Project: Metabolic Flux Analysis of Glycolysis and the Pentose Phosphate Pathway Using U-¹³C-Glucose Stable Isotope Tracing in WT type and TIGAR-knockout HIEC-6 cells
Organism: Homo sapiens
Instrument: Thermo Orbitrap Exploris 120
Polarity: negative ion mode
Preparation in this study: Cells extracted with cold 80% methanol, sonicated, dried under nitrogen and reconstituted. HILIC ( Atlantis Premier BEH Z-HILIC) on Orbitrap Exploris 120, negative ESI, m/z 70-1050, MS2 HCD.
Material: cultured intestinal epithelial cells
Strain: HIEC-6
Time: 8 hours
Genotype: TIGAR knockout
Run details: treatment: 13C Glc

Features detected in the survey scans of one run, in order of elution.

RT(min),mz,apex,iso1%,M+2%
4.60,223.0200,6.1e5,8,12
4.60,209.1547,5.5e5,-,-
4.60,480.1228,4.1e5,23,-
4.60,562.1258,2.2e5,21,-
4.60,402.1646,1.6e6,15,2
4.60,253.1444,2.9e5,19,-
4.60,197.0220,2.3e5,-,-
4.60,293.1756,2.2e5,-,-
4.60,164.0387,1.9e5,-,-
4.61,245.0899,1.7e6,5,-
4.61,737.2259,6.8e5,28,-
4.61,168.9894,5.1e5,-,-
4.61,259.0911,4.7e5,-,-
4.61,89.0244,3.6e5,-,-
4.61,234.9989,2.9e5,-,-
4.61,433.0551,2.8e5,-,-
4.61,819.2289,2.7e5,-,-
4.61,319.0912,2.6e5,-,-
4.61,283.2643,2.4e5,-,-
4.61,656.1078,2.1e5,-,-
4.61,324.0830,2.0e5,-,-
4.61,171.0064,1.1e6,-,-
4.61,152.9958,9.6e5,-,-
4.61,655.2226,9.2e5,22,8
4.61,168.0431,7.0e5,-,-
4.61,78.9590,6.3e5,-,-
4.61,375.1537,6.3e5,9,-
4.61,830.3224,5.9e5,31,-
4.61,299.0971,5.7e5,15,-
4.61,912.3253,5.5e5,36,9
4.61,319.1268,5.0e5,-,-
4.61,175.0724,4.9e5,-,-
4.61,257.0431,3.6e5,-,-
4.61,428.1091,2.7e5,-,-
4.61,994.3281,2.3e5,17,-
4.61,374.0313,2.1e5,-,-
4.61,852.3039,2.0e5,34,-
4.61,595.2014,1.9e5,-,-
4.61,295.1024,1.9e5,-,-
4.62,131.0462,1.7e6,7,-
4.62,573.2195,1.5e6,30,5
4.62,398.1197,1.4e6,13,-
4.62,378.1517,5.1e5,18,-
4.62,388.1490,2.7e5,19,-
4.62,292.0722,2.6e5,-,-
4.62,114.0197,2.5e5,-,-
4.62,492.0785,2.1e5,39,54
4.62,228.0642,1.9e5,-,-
4.62,78.9582,1.8e5,-,-
4.62,113.0357,4.9e5,-,-
4.62,299.1017,3.4e5,-,-
4.62,243.0769,2.8e5,-,-
4.62,253.0094,2.4e5,-,-
4.63,118.0510,1.6e6,-,-
4.63,186.0383,1.1e6,-,-
4.63,189.0128,3.2e5,-,-
4.63,144.0278,2.6e5,-,-
4.64,298.0309,2.4e5,-,-
4.65,234.0700,1.2e6,5,-
4.65,281.0867,1.1e6,11,-
4.65,72.0091,1.1e6,-,-
4.65,131.0463,7.1e5,-,-
4.65,201.0493,2.9e5,-,-
4.65,358.0844,1.8e5,-,-
4.65,107.0454,5.4e5,-,-
4.65,232.0570,3.4e5,-,-
4.65,440.0874,1.9e5,-,-
4.66,134.8946,9.0e5,-,-
4.66,220.9740,4.7e5,-,-
4.66,219.9762,4.4e5,-,-
4.66,371.0380,3.8e5,-,-
4.66,522.0904,2.7e5,-,-
4.66,395.0659,2.3e5,-,-
4.66,446.1515,6.0e5,20,-
4.66,264.9976,4.5e5,-,-
4.66,144.9441,4.1e5,-,-
4.66,266.9931,2.1e5,-,-
4.66,221.9717,1.9e5,-,-
4.67,265.9954,7.3e5,8,-
4.67,100.9336,6.5e5,-,-
4.67,458.1918,4.8e5,-,-
4.67,217.0638,2.8e5,-,-
4.67,477.0691,2.4e5,-,-
4.67,115.9207,3.7e5,-,-
4.67,268.0415,1.9e5,-,-
4.68,163.9910,1.8e5,-,-
4.69,186.0384,1.4e6,8,-
4.69,168.9894,5.1e5,-,-
4.69,161.9939,4.1e5,-,-
4.69,350.0445,2.3e5,-,-
4.69,514.0505,1.9e5,-,-
4.70,203.0230,2.0e5,-,-
4.70,154.9474,1.8e5,-,-
4.70,432.0476,2.3e5,14,-
4.70,161.0454,1.8e5,-,-
4.71,272.8832,7.0e5,-,-
4.71,176.8953,4.8e5,-,-
4.72,195.9058,1.6e6,-,-
4.72,215.0328,6.2e5,-,-
4.72,114.9341,6.0e5,-,-
4.72,192.9114,5.8e5,-,-
4.72,481.9829,3.3e5,-,-
4.72,118.9269,3.0e5,-,-
4.72,196.9027,2.5e5,-,-
4.72,242.9602,2.4e5,-,-
4.72,217.0298,2.4e5,-,-
4.72,480.9851,1.9e5,-,-
4.72,161.0456,6.2e5,9,-
4.72,239.0773,5.4e5,12,-
4.72,154.0986,4.3e5,-,-
4.72,308.0988,2.8e5,-,-
4.72,98.9491,2.3e5,-,-
4.72,279.9809,2.2e5,26,-
4.73,286.1240,2.6e5,-,-
4.73,87.0087,2.3e5,-,-
4.73,162.0682,2.3e5,-,-
4.74,168.9894,5.4e5,-,-
4.74,484.0897,2.0e5,-,-
4.74,343.1234,1.3e6,14,-
4.74,217.0963,1.1e6,10,-
4.74,130.0874,3.0e5,-,-
4.74,100.9335,2.0e5,-,-
4.75,320.0840,3.8e5,-,-
4.75,462.1082,2.6e5,-,-
4.75,377.0612,2.2e5,-,-
4.75,172.1091,1.7e6,7,-
4.75,201.0255,1.3e6,-,-
4.75,127.0513,1.1e6,11,-
4.75,202.0788,1.0e6,-,-
4.75,180.0778,7.6e5,11,-
4.75,199.0724,6.1e5,10,76
4.75,334.0353,5.7e5,12,14
4.75,238.0809,4.6e5,-,-
4.75,333.0376,4.4e5,14,16
4.75,617.2398,3.9e5,24,-
4.75,380.1050,3.1e5,-,-
4.75,619.1937,2.6e5,25,-
4.76,298.1020,1.7e6,12,-
4.76,199.0917,1.1e6,5,-
4.76,317.0242,1.0e6,29,-
4.76,203.0866,7.3e5,-,-
4.76,87.0563,7.1e5,-,-
4.76,314.0298,6.7e5,13,-
4.76,160.9355,4.7e5,-,-
4.76,537.1903,4.5e5,24,-
4.76,623.2599,2.9e5,-,-
4.76,694.2754,2.8e5,29,-
4.76,280.0031,2.2e5,-,-
4.76,776.2785,1.9e5,-,-
4.76,199.0855,1.8e5,-,-
4.76,217.0963,1.1e6,9,-
4.76,460.1549,5.1e5,24,-
4.76,274.0576,4.8e5,-,-
4.76,657.1980,3.9e5,22,39
4.76,466.1750,3.4e5,-,-
4.76,493.1174,2.5e5,-,-
4.76,402.0871,2.1e5,-,-
4.77,651.1777,6.0e5,26,37
4.77,89.0244,2.0e5,-,-
4.77,100.9336,1.8e5,-,-
4.77,383.1685,2.6e5,-,-
4.77,478.0768,2.6e5,21,-
4.77,497.0438,1.8e5,-,-
4.77,332.0399,1.5e6,12,-
4.77,570.2555,6.6e5,13,-
4.77,558.2152,3.3e5,-,-
4.78,136.8917,8.5e5,-,-
4.78,135.8948,3.3e5,-,-
4.78,389.1258,2.3e5,-,-
4.79,192.9114,6.7e5,-,-
4.79,118.9269,3.4e5,-,-
4.79,203.0230,2.2e5,-,-
4.79,117.9287,1.5e6,-,-
4.79,99.9257,4.5e5,-,-
4.80,114.9341,6.6e5,-,-
4.80,168.9893,4.2e5,-,-
4.80,217.0030,4.7e5,-,-
4.81,117.9287,1.5e6,-,-
4.81,192.9114,8.1e5,-,-
4.82,203.0230,2.2e5,-,-
4.82,176.8953,6.0e5,-,-
4.82,481.9827,4.6e5,8,-
4.82,118.9269,4.3e5,-,-
4.82,130.0874,2.6e5,-,-
4.83,136.8917,9.5e5,-,-
4.83,74.0247,2.0e5,-,-
4.84,117.9287,1.5e6,-,-
4.84,114.9341,7.0e5,-,-
4.84,191.9839,6.7e5,-,-
4.84,305.0231,5.2e5,11,-
4.84,387.0262,3.7e5,14,-
4.84,253.0864,2.8e5,11,-
4.84,190.9860,2.6e5,-,-
4.84,203.0230,2.0e5,-,-
4.84,223.0200,3.8e5,-,-
4.84,469.0291,1.9e5,-,-
4.85,235.9795,2.0e5,-,-
4.86,399.9796,2.7e5,-,-
4.86,480.9850,3.3e5,-,-
4.86,74.0247,1.8e5,-,-
4.87,118.9269,3.6e5,-,-
4.88,316.9789,2.0e5,-,-
4.89,117.9287,1.4e6,-,-
4.89,398.9819,2.3e5,-,-
4.90,191.9838,6.4e5,-,-
4.90,168.9894,4.7e5,-,-
4.90,217.8539,1.8e5,-,-
4.92,135.8948,4.0e5,-,-
4.92,118.9269,3.7e5,-,-
4.92,116.9725,4.5e5,-,-
4.93,211.9292,2.0e5,-,-
4.93,114.9341,6.3e5,-,-
4.93,98.9491,4.5e5,-,-
4.93,114.9493,2.8e5,-,-
4.94,192.9117,5.7e5,-,-
4.94,203.0230,2.5e5,15,-
4.95,201.0255,1.7e6,-,-
4.95,168.0246,2.6e5,-,-
4.95,193.0652,1.9e5,-,-
4.95,136.8917,1.1e6,-,-
4.95,292.0804,5.5e5,-,-
4.95,286.0602,2.4e5,9,-
4.96,99.9257,3.2e5,-,-
4.97,191.9839,7.1e5,-,-
4.97,190.9860,2.6e5,-,-
4.98,118.9269,3.7e5,-,-
4.99,194.9099,2.1e5,-,-
4.99,117.9287,1.4e6,-,-
4.99,114.9341,6.3e5,-,-
5.00,99.9257,3.1e5,-,-
5.00,203.0231,3.1e5,-,-
5.03,117.9287,1.6e6,-,-
5.03,114.9341,6.9e5,-,-
5.03,176.8953,6.6e5,-,-
5.03,273.8831,1.8e5,-,-
5.03,217.0585,2.2e5,-,-
5.04,114.9493,3.2e5,-,-
5.04,168.9893,4.9e5,-,-
5.04,203.0230,3.2e5,-,-
5.04,329.9895,2.4e5,-,-
5.05,451.0864,1.7e6,12,3
5.05,140.0118,1.1e6,-,-
5.05,296.0517,9.6e5,9,-
5.05,152.9959,7.5e5,-,-
5.05,217.0587,5.4e5,-,-
5.05,330.9873,5.4e5,7,-
5.05,78.9589,5.2e5,-,-
5.05,311.9794,3.8e5,-,-
5.05,521.9985,3.7e5,-,-
5.05,688.1244,2.8e5,-,-
5.05,533.0895,2.8e5,16,-
5.05,351.9713,2.5e5,12,79
5.05,352.9691,2.3e5,-,-
5.05,296.0393,2.1e5,-,-
5.05,615.0924,1.9e5,18,-
5.05,299.0262,8.9e5,5,-
5.05,314.9732,7.1e5,27,14
5.05,568.2051,7.0e5,-,-
5.05,759.2442,6.5e5,24,-
5.05,277.9527,3.9e5,-,-
5.05,201.0710,3.1e5,-,-
5.05,284.9195,2.7e5,-,-
5.05,556.1648,2.7e5,19,-
5.05,701.0778,2.3e5,-,-
5.05,378.0547,2.2e5,-,-
5.05,306.9428,2.0e5,-,-
5.05,272.0075,1.9e5,-,-
5.05,315.9722,1.9e5,-,-
5.05,266.9090,2.1e5,-,-
5.06,176.8953,6.5e5,-,-
5.06,132.9002,2.8e5,-,-
5.06,236.9528,9.7e5,-,-
5.07,117.9287,1.6e6,-,-
5.07,192.9114,9.4e5,-,-
5.07,114.9341,6.8e5,-,-
5.07,304.9791,5.0e5,-,-
5.07,99.9257,3.6e5,-,-
5.07,177.9031,2.6e5,-,-
5.07,130.0874,2.5e5,-,-
5.07,237.9528,1.8e5,-,-
5.08,176.8953,5.7e5,-,-
5.09,114.9343,6.4e5,-,-
5.10,168.9893,4.3e5,-,-
5.11,481.9828,3.5e5,-,-
5.13,168.9894,4.7e5,-,-
5.13,270.0030,2.6e5,-,-
5.13,191.9839,7.0e5,-,-
5.14,118.9269,3.5e5,-,-
5.14,283.0286,2.1e5,14,-
5.14,398.9819,1.8e5,-,-
5.14,238.9688,2.4e5,-,-
5.14,114.9341,6.3e5,-,-
5.14,218.9583,2.7e5,-,-
5.15,117.9287,1.4e6,-,-
5.15,480.9850,2.3e5,-,-
5.16,235.9795,1.9e5,-,-
5.17,192.9114,6.5e5,-,-
5.19,117.9287,1.4e6,-,-
5.19,346.0557,3.4e5,-,-
5.19,118.9269,3.6e5,-,-
5.19,114.9341,6.7e5,-,-
5.19,99.9257,3.5e5,-,-
5.20,192.9114,8.3e5,-,-
5.20,328.0585,5.8e5,13,7
5.20,350.0404,2.3e5,-,-
5.20,272.0889,2.3e5,17,-
5.20,383.9781,1.9e5,-,-
5.21,176.8953,7.0e5,-,-
5.21,361.9962,3.8e5,7,35
5.21,362.9939,3.0e5,-,-
5.21,238.9128,2.4e5,-,-
5.21,316.8901,2.2e5,27,-
5.21,117.9287,1.5e6,-,-
5.21,118.9269,4.3e5,-,-
5.21,203.0231,3.5e5,-,-
5.21,114.9493,2.7e5,-,-
5.22,202.0263,3.1e5,-,-
5.22,161.0455,2.9e5,-,-
5.22,669.1344,2.4e5,19,-
5.23,664.1176,4.2e5,25,7
5.23,203.0231,3.5e5,-,-
5.24,191.9838,7.0e5,-,-
5.24,211.9292,2.4e5,-,-
5.24,117.9287,1.3e6,-,-
5.24,135.8948,6.1e5,6,-
5.24,132.9002,2.6e5,-,-
5.25,168.9894,4.6e5,-,-
5.25,190.9860,2.7e5,-,-
5.26,235.9794,1.9e5,-,-
5.27,117.9287,1.4e6,-,-
5.28,114.9341,6.3e5,-,-
5.28,719.0193,1.8e5,24,-
5.28,562.0358,4.0e5,17,-
5.28,118.9269,3.9e5,-,-
5.28,684.0842,2.9e5,34,-
5.28,567.0526,2.3e5,-,-
5.29,550.0875,5.3e5,-,-
5.29,672.1355,2.4e5,-,-
5.29,100.9336,1.5e6,-,-
5.29,667.1187,1.2e6,17,-
5.29,134.0473,2.7e5,-,-
5.29,115.9208,2.6e5,-,-
5.30,130.0416,7.0e5,-,-
5.30,167.9666,4.5e5,-,-
5.30,238.9402,2.0e5,-,-
5.30,831.1380,3.8e5,36,35
5.30,318.0766,2.7e5,-,-
5.31,149.0559,1.7e6,-,-
5.31,166.9602,8.1e5,-,-
5.31,104.0626,4.4e5,-,-
5.31,200.9864,3.4e5,-,-
5.31,331.0239,2.7e5,-,-
5.31,836.1542,2.5e5,-,-
5.31,404.5590,2.3e5,-,-
5.31,853.1190,2.0e5,-,-
5.31,418.0017,2.0e5,-,-
5.31,809.1549,1.8e5,-,-
5.31,231.0986,1.8e6,-,-
5.31,314.1189,5.1e5,-,-
5.31,170.0344,3.4e5,-,-
5.31,406.0016,3.3e5,-,-
5.31,308.0988,3.2e5,-,-
5.31,403.5556,2.1e5,-,-
5.32,151.0626,1.7e6,-,-
5.32,246.9712,1.6e6,-,-
5.32,84.9387,1.5e6,-,-
5.32,193.0264,8.2e5,17,24
5.32,359.0448,6.5e5,17,-
5.32,209.9500,4.6e5,-,-
5.32,244.9740,4.2e5,-,-
5.32,121.9704,3.7e5,-,-
5.32,248.9778,3.5e5,-,-
5.32,374.0049,3.4e5,-,-
5.32,159.9392,3.2e5,-,-
5.32,169.9736,3.1e5,-,-
5.32,264.9913,3.0e5,-,-
5.32,187.9758,2.9e5,-,-
5.32,338.0663,2.6e5,-,-
5.32,83.9308,2.6e5,-,-
5.32,113.9263,2.6e5,-,-
5.32,574.9716,2.4e5,-,-
5.32,565.0224,2.0e5,-,-
5.32,253.9875,1.8e5,-,-
5.32,199.9657,1.8e5,-,-
5.32,166.9603,1.4e6,-,-
5.32,132.0487,1.3e6,-,-
5.32,98.0247,1.3e6,-,-
5.32,371.0006,9.5e5,12,45
5.32,102.9320,8.7e5,-,-
5.32,339.0696,7.6e5,38,-
5.32,140.9843,7.4e5,-,-
5.32,315.0688,7.3e5,11,13
5.32,163.9657,5.0e5,-,-
5.32,249.9848,4.9e5,-,-
5.32,361.0516,3.6e5,-,-
5.32,168.9670,3.4e5,-,-
5.32,382.1215,3.0e5,-,-
5.32,133.0143,3.0e5,-,-
5.32,231.9740,2.3e5,-,-
5.32,552.9894,2.1e5,-,-
